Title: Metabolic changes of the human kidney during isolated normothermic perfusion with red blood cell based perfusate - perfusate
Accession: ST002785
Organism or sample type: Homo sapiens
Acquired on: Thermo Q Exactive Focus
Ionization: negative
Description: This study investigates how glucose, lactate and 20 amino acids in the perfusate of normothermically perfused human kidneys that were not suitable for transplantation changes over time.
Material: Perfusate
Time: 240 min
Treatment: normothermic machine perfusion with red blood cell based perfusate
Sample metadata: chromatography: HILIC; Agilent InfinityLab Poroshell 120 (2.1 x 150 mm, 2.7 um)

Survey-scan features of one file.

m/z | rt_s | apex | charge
343.284 | 89 | 4.2e5 | 1
447.064 | 89 | 3.4e5 | 1
349.074 | 89 | 3.1e5 | -
315.057 | 89 | 3.1e5 | -
255.233 | 89 | 6.3e7 | 1
299.026 | 89 | 1.5e6 | -
149.072 | 89 | 8.0e5 | 1
315.253 | 89 | 7.9e5 | 1
243.899 | 89 | 6.4e5 | -
149.009 | 89 | 5.1e5 | -
224.027 | 89 | 4.4e5 | -
300.025 | 89 | 2.8e5 | -
241.144 | 89 | 2.8e5 | -
277.144 | 90 | 1.1e7 | 1
225.007 | 90 | 1.2e6 | -
241.217 | 90 | 9.2e5 | 1
350.358 | 90 | 6.4e5 | 1
510.611 | 90 | 4.2e5 | 1
327.253 | 90 | 4.0e5 | 1
254.371 | 90 | 9.7e7 | 1
253.365 | 90 | 2.2e7 | -
314.392 | 90 | 3.3e6 | 1
252.359 | 90 | 2.9e6 | -
227.201 | 90 | 2.2e6 | 1
199.170 | 90 | 1.7e6 | 1
297.243 | 90 | 7.2e5 | 1
136.040 | 90 | 6.6e5 | 1
313.385 | 90 | 6.5e5 | -
300.376 | 90 | 5.9e5 | 1
223.097 | 90 | 5.0e5 | -
509.749 | 90 | 4.6e5 | 1
171.102 | 90 | 4.1e5 | -
185.154 | 90 | 3.8e5 | -
336.374 | 90 | 3.6e5 | 1
251.352 | 90 | 3.2e5 | -
293.175 | 90 | 1.2e7 | 1
157.123 | 90 | 9.1e6 | 1
171.139 | 90 | 2.4e6 | 1
356.171 | 90 | 1.0e6 | 1
453.176 | 90 | 6.2e5 | 1
236.105 | 90 | 5.8e5 | -
595.493 | 90 | 5.5e5 | 1
221.154 | 90 | 4.4e5 | -
593.478 | 90 | 3.9e5 | 1
445.332 | 90 | 2.9e5 | -
299.259 | 90 | 2.8e5 | -
346.099 | 91 | 4.8e6 | -
129.056 | 91 | 4.5e6 | 1
353.160 | 91 | 2.8e6 | 1
286.078 | 91 | 1.9e6 | 1
416.156 | 91 | 3.9e5 | 1
151.051 | 91 | 3.0e5 | -
167.020 | 91 | 2.8e5 | -
166.054 | 91 | 1.2e6 | 1
158.939 | 91 | 6.9e5 | -
108.996 | 93 | 3.1e5 | -
84.009 | 95 | 4.5e5 | -
166.983 | 95 | 3.1e5 | -
348.095 | 95 | 3.0e5 | -
141.017 | 95 | 7.6e6 | -
155.874 | 95 | 6.3e5 | -
347.102 | 95 | 5.3e5 | -
157.872 | 95 | 3.6e5 | -
234.976 | 97 | 2.8e5 | -
354.164 | 98 | 5.0e5 | 1
133.050 | 99 | 3.1e5 | -
120.038 | 99 | 5.7e5 | -
89.024 | 99 | 4.2e5 | -
142.020 | 99 | 3.4e5 | -
169.017 | 100 | 2.9e5 | -
146.966 | 102 | 2.0e6 | -
243.899 | 105 | 8.0e5 | -
245.895 | 105 | 2.8e5 | -
216.880 | 105 | 5.2e5 | -
132.868 | 106 | 8.0e5 | -
134.865 | 106 | 6.5e5 | -
189.861 | 106 | 7.4e5 | -
191.858 | 106 | 6.1e5 | -
134.895 | 110 | 1.4e7 | -
135.895 | 110 | 1.4e6 | -
137.892 | 110 | 3.4e5 | -
136.892 | 112 | 4.0e6 | -
147.093 | 112 | 1.1e6 | -
132.900 | 112 | 7.9e5 | -
117.004 | 113 | 4.2e5 | -
115.007 | 113 | 1.2e6 | -
119.947 | 114 | 5.3e5 | -
182.093 | 115 | 7.3e5 | 1
172.958 | 115 | 4.1e5 | -
130.944 | 115 | 1.6e6 | -
116.972 | 115 | 2.9e5 | -
115.921 | 116 | 2.2e6 | 1
165.019 | 116 | 1.3e6 | -
132.923 | 116 | 3.4e5 | -
155.002 | 117 | 5.7e6 | -
121.031 | 117 | 4.1e5 | -
156.001 | 117 | 2.8e5 | -
94.980 | 118 | 8.8e5 | -
325.184 | 118 | 4.3e5 | 1
118.927 | 118 | 3.9e5 | -
265.148 | 118 | 2.8e5 | 1
117.929 | 119 | 1.7e6 | -
377.236 | 120 | 5.1e5 | 1
283.264 | 120 | 2.7e7 | 1
116.928 | 120 | 1.4e7 | -
281.248 | 120 | 9.6e6 | 1
279.233 | 120 | 1.9e6 | 1
379.252 | 120 | 1.4e6 | 1
319.240 | 120 | 1.3e6 | 1
224.062 | 120 | 5.8e5 | 2
317.225 | 120 | 5.4e5 | 1
311.168 | 120 | 4.7e5 | 1
345.281 | 120 | 3.4e5 | 1
311.295 | 120 | 2.9e5 | 1
255.233 | 120 | 4.3e7 | 1
87.009 | 120 | 3.1e6 | 1
351.220 | 120 | 2.1e6 | 1
253.217 | 120 | 1.8e6 | 1
130.957 | 120 | 1.0e6 | -
269.248 | 120 | 9.8e5 | 1
80.917 | 120 | 6.5e5 | -
114.934 | 120 | 6.3e5 | -
315.254 | 120 | 5.0e5 | 1
132.954 | 120 | 3.6e5 | -
337.236 | 120 | 2.9e5 | 1
267.233 | 120 | 2.8e5 | 1
241.217 | 121 | 1.5e6 | 1
350.359 | 121 | 1.0e6 | 1
291.209 | 121 | 9.4e5 | 1
278.995 | 121 | 4.1e5 | -
225.007 | 121 | 3.0e5 | -
254.371 | 121 | 2.4e7 | 1
253.365 | 121 | 5.6e6 | -
227.202 | 121 | 2.6e6 | 1
151.051 | 121 | 1.1e6 | 1
314.392 | 121 | 7.3e5 | 1
252.359 | 121 | 7.0e5 | -
78.919 | 121 | 5.8e5 | -
290.348 | 121 | 3.6e5 | -
322.055 | 122 | 4.1e6 | 1
115.040 | 122 | 8.4e5 | 1
92.928 | 122 | 1.8e6 | -
96.970 | 122 | 1.3e6 | -
94.925 | 122 | 1.1e6 | -
199.170 | 122 | 6.1e5 | 1
98.967 | 122 | 5.0e5 | -
380.014 | 122 | 4.1e5 | 1
277.144 | 122 | 2.0e6 | 1
171.139 | 123 | 1.0e6 | 1
157.123 | 123 | 9.4e6 | 1
143.108 | 123 | 4.1e6 | 1
129.056 | 124 | 7.1e6 | 1
329.152 | 124 | 5.7e5 | 1
293.176 | 124 | 1.8e6 | 1
195.906 | 125 | 3.1e5 | -
194.906 | 126 | 2.1e6 | -
129.092 | 128 | 8.6e5 | 1
135.031 | 137 | 1.4e6 | 1
134.865 | 137 | 5.7e5 | -
115.076 | 138 | 7.2e5 | -
389.137 | 159 | 8.9e5 | -
353.160 | 160 | 3.3e6 | 1
70.946 | 188 | 1.6e6 | -
151.026 | 196 | 4.3e6 | 1
158.939 | 196 | 7.3e5 | -
171.008 | 196 | 5.7e5 | -
135.031 | 196 | 2.4e6 | -
198.954 | 204 | 3.6e5 | -
142.973 | 205 | 3.4e6 | -
195.976 | 206 | 2.0e6 | -
193.979 | 206 | 1.4e6 | -
144.970 | 206 | 1.2e6 | -
330.918 | 206 | 3.5e5 | 1
140.976 | 206 | 3.3e6 | -
106.923 | 206 | 3.3e5 | -
70.946 | 207 | 2.1e6 | -
108.920 | 207 | 3.5e5 | -
125.946 | 208 | 6.3e5 | -
87.972 | 209 | 1.1e6 | -
89.970 | 209 | 8.7e5 | -
123.949 | 209 | 6.3e5 | -
74.940 | 209 | 3.4e5 | -
72.943 | 210 | 1.7e6 | -
197.973 | 211 | 1.0e6 | -
208.934 | 218 | 4.6e5 | -
166.835 | 224 | 4.4e5 | -
164.839 | 224 | 1.0e6 | -
165.837 | 224 | 2.9e5 | -
162.842 | 224 | 8.8e5 | -
163.840 | 224 | 3.0e5 | -
160.043 | 227 | 3.2e5 | -
220.971 | 228 | 5.2e5 | -
148.028 | 228 | 1.4e6 | -
150.025 | 228 | 4.9e5 | -
252.941 | 228 | 4.3e5 | -
159.939 | 231 | 5.2e5 | -
238.912 | 233 | 4.8e5 | -
174.964 | 233 | 3.9e5 | -
160.935 | 234 | 2.0e6 | -
195.905 | 240 | 3.8e5 | -
112.051 | 241 | 1.8e6 | -
194.906 | 242 | 2.4e6 | -
369.155 | 246 | 5.3e5 | -
135.971 | 247 | 3.9e5 | -
119.947 | 248 | 5.7e5 | -
199.038 | 250 | 2.9e5 | -
135.894 | 251 | 1.5e6 | -
134.894 | 252 | 1.5e7 | -
136.891 | 252 | 4.3e6 | -
132.900 | 252 | 8.4e5 | -
137.892 | 252 | 3.8e5 | -
146.966 | 258 | 2.7e6 | -
189.861 | 260 | 3.3e5 | -
109.040 | 274 | 3.7e5 | -
146.028 | 278 | 4.2e5 | 1
133.077 | 310 | 4.2e5 | -
245.894 | 312 | 3.2e5 | -
243.899 | 313 | 8.8e5 | -
216.880 | 320 | 3.5e5 | -
146.983 | 337 | 3.6e5 | -
147.092 | 338 | 1.1e6 | -
201.038 | 339 | 6.8e5 | -
89.024 | 340 | 4.4e7 | -
187.042 | 340 | 8.3e6 | 1
186.045 | 340 | 2.0e6 | -
171.027 | 340 | 6.4e5 | -
200.119 | 340 | 6.1e5 | -
214.135 | 340 | 3.0e5 | 1
161.913 | 340 | 2.9e5 | -
90.027 | 344 | 1.5e6 | 1
158.072 | 346 | 8.2e5 | -
91.028 | 346 | 2.8e5 | -
135.895 | 373 | 2.9e5 | -
135.895 | 377 | 2.8e5 | -
103.040 | 413 | 4.4e5 | -
277.073 | 435 | 3.2e5 | -
73.029 | 443 | 7.8e5 | -
186.103 | 451 | 1.7e6 | -
186.103 | 458 | 1.7e6 | -
225.061 | 460 | 6.3e5 | -
216.036 | 461 | 8.3e5 | -
278.981 | 462 | 9.4e5 | -
217.029 | 466 | 3.9e6 | -
215.032 | 468 | 1.2e7 | -
242.051 | 470 | 6.6e6 | 1
367.105 | 470 | 1.3e6 | -
249.095 | 470 | 3.5e5 | -
264.072 | 472 | 3.1e5 | 1
101.024 | 472 | 7.5e5 | 1
222.076 | 472 | 6.4e5 | -
359.119 | 476 | 9.5e5 | 1
366.108 | 476 | 3.1e5 | -
143.035 | 477 | 7.8e5 | -
240.080 | 477 | 5.6e5 | -
246.121 | 477 | 4.2e5 | -
71.014 | 478 | 3.1e5 | 1
179.056 | 478 | 1.1e7 | 1
239.077 | 478 | 6.6e6 | -
161.045 | 478 | 1.3e6 | 1
158.939 | 478 | 4.6e5 | -
269.087 | 478 | 3.9e5 | -
113.024 | 479 | 7.2e5 | -
186.100 | 481 | 3.5e5 | -
167.021 | 484 | 5.4e6 | 1
84.009 | 484 | 3.1e5 | -
165.005 | 484 | 2.9e5 | -
182.032 | 486 | 3.0e5 | -
237.076 | 487 | 3.7e5 | -
146.046 | 497 | 1.4e6 | 1
369.120 | 497 | 7.5e5 | 1
308.098 | 498 | 2.8e5 | 1
217.048 | 498 | 2.7e6 | 1
128.035 | 498 | 1.4e6 | 1
181.071 | 499 | 5.2e6 | -
244.067 | 501 | 1.6e6 | -
182.075 | 501 | 3.5e5 | -
241.093 | 502 | 4.9e5 | -
164.071 | 503 | 2.9e6 | -
171.066 | 504 | 1.2e6 | 1
103.004 | 508 | 3.8e5 | -
136.891 | 513 | 3.3e5 | -
130.087 | 517 | 1.0e7 | 1
136.863 | 519 | 3.5e5 | -
123.021 | 521 | 4.4e5 | -
186.103 | 522 | 1.4e6 | -
132.868 | 532 | 1.4e6 | -
134.865 | 532 | 1.4e6 | -
203.082 | 532 | 3.6e6 | 1
128.035 | 537 | 3.7e5 | -
176.093 | 539 | 4.9e5 | -
148.044 | 544 | 2.6e6 | 1
146.966 | 568 | 2.4e6 | -
180.066 | 568 | 7.9e6 | -
116.072 | 569 | 3.4e6 | 1
265.044 | 571 | 3.4e5 | 1
124.007 | 573 | 5.2e5 | -
114.056 | 580 | 2.2e6 | 1
128.035 | 588 | 4.2e5 | -
346.992 | 588 | 2.8e5 | -
231.023 | 589 | 3.6e5 | -
127.001 | 589 | 7.4e5 | -
172.958 | 590 | 4.1e5 | -
156.991 | 593 | 4.8e5 | -
141.017 | 596 | 1.3e7 | -
142.020 | 599 | 6.8e5 | -
234.976 | 607 | 3.6e5 | -
123.021 | 610 | 1.1e6 | -
247.990 | 623 | 3.6e5 | -
170.043 | 625 | 3.4e5 | -
88.040 | 626 | 7.2e6 | -
203.028 | 627 | 7.3e5 | 1
121.029 | 627 | 5.7e5 | 1
115.921 | 627 | 4.0e5 | -
118.051 | 629 | 4.1e6 | 1
165.019 | 629 | 3.6e6 | 1
159.077 | 629 | 6.6e5 | -
193.035 | 629 | 5.5e5 | 1
130.062 | 635 | 4.1e5 | -
187.097 | 644 | 4.7e5 | 1
187.108 | 644 | 2.8e5 | -
230.039 | 644 | 2.8e5 | 1
103.003 | 647 | 3.3e5 | -
145.062 | 648 | 9.0e6 | -
145.014 | 648 | 1.2e6 | 1
131.046 | 648 | 1.4e6 | 1
127.051 | 649 | 4.0e5 | 1
128.035 | 649 | 3.3e5 | -
146.065 | 649 | 4.8e5 | -
104.035 | 649 | 4.2e6 | 1
139.016 | 650 | 3.0e5 | -
194.905 | 650 | 1.4e6 | -
194.915 | 651 | 4.2e5 | -
315.041 | 651 | 6.0e5 | 1
129.019 | 653 | 2.9e6 | 1
112.937 | 653 | 4.1e5 | -
173.009 | 654 | 1.1e7 | 1
85.029 | 654 | 3.8e5 | -
111.009 | 654 | 3.3e5 | 1
352.996 | 655 | 2.1e6 | 1
356.991 | 655 | 6.6e5 | 1
348.001 | 657 | 1.9e7 | -
173.496 | 657 | 4.5e5 | -
347.002 | 659 | 1.5e7 | -
348.998 | 659 | 6.9e6 | 1
94.990 | 659 | 8.0e5 | -
172.998 | 659 | 2.8e6 | -
173.995 | 659 | 1.0e6 | 2
174.937 | 660 | 5.3e5 | -
351.997 | 660 | 4.6e5 | -
156.085 | 662 | 6.7e5 | -
133.014 | 662 | 2.9e5 | -
157.091 | 662 | 5.7e6 | -
146.046 | 662 | 3.0e6 | 1
391.008 | 665 | 6.1e5 | 1
96.960 | 666 | 2.5e6 | -
389.050 | 666 | 2.9e6 | -
156.022 | 667 | 2.2e6 | 2
157.021 | 667 | 3.0e5 | -
313.052 | 667 | 8.0e6 | 1
87.009 | 668 | 1.1e6 | -
117.019 | 668 | 6.1e5 | 1
215.067 | 669 | 1.2e6 | -
390.054 | 670 | 3.4e5 | 1
426.997 | 671 | 4.0e5 | -
291.083 | 671 | 4.5e7 | 1
172.900 | 671 | 1.4e6 | -
133.050 | 671 | 5.8e5 | -
466.989 | 671 | 3.4e5 | -
174.898 | 671 | 1.3e6 | 1
464.991 | 671 | 3.2e5 | -
357.103 | 673 | 1.5e6 | -
166.008 | 673 | 4.8e5 | -
165.013 | 674 | 3.8e5 | -
329.030 | 674 | 5.4e7 | 1
333.022 | 674 | 1.0e6 | -
351.011 | 674 | 7.0e5 | 1
616.115 | 674 | 6.6e5 | 1
329.531 | 674 | 6.2e5 | 1
659.066 | 674 | 6.0e5 | 1
307.554 | 674 | 3.8e5 | 2
164.011 | 675 | 2.4e7 | 2
145.050 | 676 | 5.7e5 | 1
128.951 | 676 | 4.2e5 | -
112.985 | 676 | 4.6e5 | -
120.038 | 677 | 8.7e5 | -
290.077 | 683 | 3.3e5 | -
154.062 | 683 | 8.3e5 | 1
270.062 | 684 | 4.4e5 | -
288.072 | 684 | 2.0e7 | 1
563.182 | 684 | 3.7e5 | 1
227.005 | 686 | 4.3e5 | -
94.980 | 687 | 1.6e6 | -
346.099 | 688 | 1.1e7 | 1
286.078 | 688 | 4.3e6 | 1
166.983 | 688 | 8.1e5 | -
196.976 | 688 | 2.9e5 | -
166.054 | 689 | 2.4e6 | -
289.104 | 690 | 5.2e6 | 1
177.040 | 693 | 3.3e5 | -
99.006 | 694 | 3.1e5 | -
